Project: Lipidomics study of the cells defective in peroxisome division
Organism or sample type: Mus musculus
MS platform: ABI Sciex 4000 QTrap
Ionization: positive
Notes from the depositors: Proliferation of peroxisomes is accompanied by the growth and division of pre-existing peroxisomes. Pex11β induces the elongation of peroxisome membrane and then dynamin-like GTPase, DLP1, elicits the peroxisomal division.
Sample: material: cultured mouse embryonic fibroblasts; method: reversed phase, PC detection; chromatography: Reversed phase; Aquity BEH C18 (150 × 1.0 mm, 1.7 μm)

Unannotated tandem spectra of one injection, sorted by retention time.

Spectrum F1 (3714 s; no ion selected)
493.1		20
599.2		10
604.8		10
703.5		20
746.7		20
776.3		30
776.5		20
776.9		20
778.3		30
801.5		30
801.7		20
802.0		20
802.5		30
802.9		100
803.4		40
803.9		70
804.6		50
823.7		30
828.5		20
828.7		20
829.0		30
829.2		20
829.5		30
829.7		30
844.3		30
844.6		40
845.0		60
845.5		20
846.0		60
855.7		30
870.7		30
870.9		30
871.5		30
871.8		20
878.8		20
897.1		30

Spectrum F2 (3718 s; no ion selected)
553.0		29
576.3		29
703.0		29
760.6		43
777.0		29
777.6		43
779.5		29
802.1		86
802.3		43
802.7		29
803.0		71
803.4		100
803.7		43
804.0		43
805.3		29
816.2		29
828.0		43
828.6		43
828.8		43
829.1		57
829.3		71
829.8		43
830.8		29
844.4		29
844.7		57
845.1		29
845.4		29
845.9		29
846.3		29
870.8		71
871.2		57
871.6		71
871.9		29
872.1		57
872.3		43
878.1		29

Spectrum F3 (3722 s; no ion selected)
776.3		20
776.7		20
777.4		30
779.6		20
801.3		20
801.9		30
802.3		20
802.4		40
802.7		80
803.0		100
803.3		70
803.7		40
814.0		20
816.8		20
817.2		20
828.4		20
828.5		30
828.9		20
829.4		20
830.0		30
834.9		20
844.1		40
844.8		60
845.1		60
845.3		40
845.7		30
845.9		50
846.2		20
870.3		20
870.5		20
870.8		50
871.2		50
871.7		60
872.3		20
873.5		20
894.6		20

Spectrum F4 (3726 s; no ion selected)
586.7		33
760.7		33
776.4		33
776.7		50
777.1		33
778.0		33
789.4		33
800.8		33
801.8		50
802.0		50
803.0		100
803.8		50
804.1		67
804.5		33
805.1		33
815.4		33
820.5		33
827.1		33
828.4		33
828.6		33
829.1		50
844.1		33
844.5		33
844.9		83
845.2		83
845.5		33
845.8		33
846.2		50
854.9		67
870.7		67
871.0		100
871.2		67
871.5		50
871.7		67
872.0		50
872.2		67

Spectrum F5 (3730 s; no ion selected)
484.6		14
604.6		29
775.9		29
776.5		29
776.8		43
788.8		29
801.7		29
802.7		29
803.1		43
803.3		43
804.0		57
804.3		43
804.6		29
813.3		29
814.2		29
828.5		43
829.3		43
830.3		29
830.5		43
844.7		43
845.0		71
845.3		29
845.7		43
845.9		86
846.2		43
848.7		29
870.5		57
871.0		100
871.2		86
871.4		43
871.8		29
872.1		43
872.7		57
873.3		29
896.2		29
896.8		57

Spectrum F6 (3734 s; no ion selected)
774.4		25
777.2		38
777.6		25
778.0		25
789.7		25
802.2		25
802.6		38
802.7		50
803.1		75
803.3		50
803.5		25
803.9		38
804.1		25
804.5		25
804.8		25
813.2		25
817.5		62
820.8		25
828.7		25
829.0		25
829.2		25
844.3		62
844.8		100
845.2		62
846.0		38
870.2		25
870.5		25
870.6		62
870.9		75
871.1		88
871.7		50
872.1		25
872.9		25
896.5		25
897.0		25
897.2		25

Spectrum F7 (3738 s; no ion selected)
480.6		12
750.8		25
760.8		38
762.3		25
775.1		25
776.7		50
778.5		38
798.9		25
802.2		25
802.7		50
803.2		75
804.2		25
819.3		38
828.2		25
828.8		38
829.0		38
829.7		25
844.1		25
844.5		38
844.7		38
845.0		100
845.4		38
845.7		25
846.3		25
855.8		25
870.2		25
870.6		38
870.8		88
871.2		88
871.4		50
871.9		50
872.1		25
872.6		38
896.9		25
920.6		25
921.6		25

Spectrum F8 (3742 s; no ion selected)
732.6		18
776.7		18
798.2		18
801.9		18
802.5		18
802.8		18
803.0		27
803.4		18
803.8		18
804.0		18
818.1		18
819.0		18
819.4		18
822.8		18
829.7		18
844.2		18
844.4		36
844.7		27
844.9		100
845.3		27
845.7		36
846.3		27
846.9		18
870.5		36
870.7		36
871.1		45
871.4		27
871.7		27
872.1		55
873.1		18
894.9		18
895.1		18
895.9		18
896.2		18
896.8		18
897.8		27

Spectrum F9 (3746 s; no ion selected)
604.4		29
746.9		43
749.0		29
760.8		29
762.1		29
773.6		29
776.8		29
788.8		29
791.2		29
801.8		29
802.6		57
802.9		57
803.1		57
803.5		43
813.8		29
814.2		29
814.9		29
817.0		29
818.6		29
818.7		43
819.1		29
819.8		43
826.9		29
829.5		57
844.4		43
844.7		71
844.9		71
845.1		71
845.3		86
845.5		43
846.1		43
870.6		57
870.8		86
871.1		100
871.3		43
896.9		43

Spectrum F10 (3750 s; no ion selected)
411.6		11
761.4		22
776.9		22
802.7		22
803.2		33
818.9		44
819.6		22
823.5		22
828.7		22
829.6		22
830.2		22
840.9		11
841.1		11
842.4		11
844.5		56
844.9		100
845.2		56
845.5		78
845.7		56
846.0		44
846.3		33
846.6		33
847.1		11
847.4		11
870.4		44
870.7		100
871.0		44
871.1		44
871.4		56
871.7		22
872.1		67
872.4		44
896.6		22
921.9		22
923.1		22
1157.7		22

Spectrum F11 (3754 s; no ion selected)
762.1		25
777.2		25
801.7		25
802.1		25
802.3		25
802.7		25
803.1		25
803.6		25
815.4		25
818.9		38
819.3		25
819.7		25
820.0		25
827.1		25
828.7		25
829.0		38
829.3		38
830.0		25
831.3		25
841.8		25
844.2		38
844.5		100
844.9		75
845.3		38
845.6		25
845.8		25
846.0		38
846.2		75
846.8		25
854.8		62
855.2		25
870.6		50
870.9		75
871.4		50
872.1		38
897.0		38

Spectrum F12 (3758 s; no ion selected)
423.8		25
776.2		25
776.5		25
777.2		38
787.9		25
789.4		25
802.7		38
803.0		50
803.3		25
804.1		25
818.7		25
818.8		38
822.6		25
829.4		25
844.3		62
844.5		88
844.7		75
844.9		100
845.1		75
845.4		50
845.9		62
846.2		38
846.5		50
846.9		12
847.2		12
847.4		25
854.7		25
857.4		25
870.4		50
870.7		75
871.0		100
871.7		38
871.9		38
872.2		38
896.9		25
965.6		25
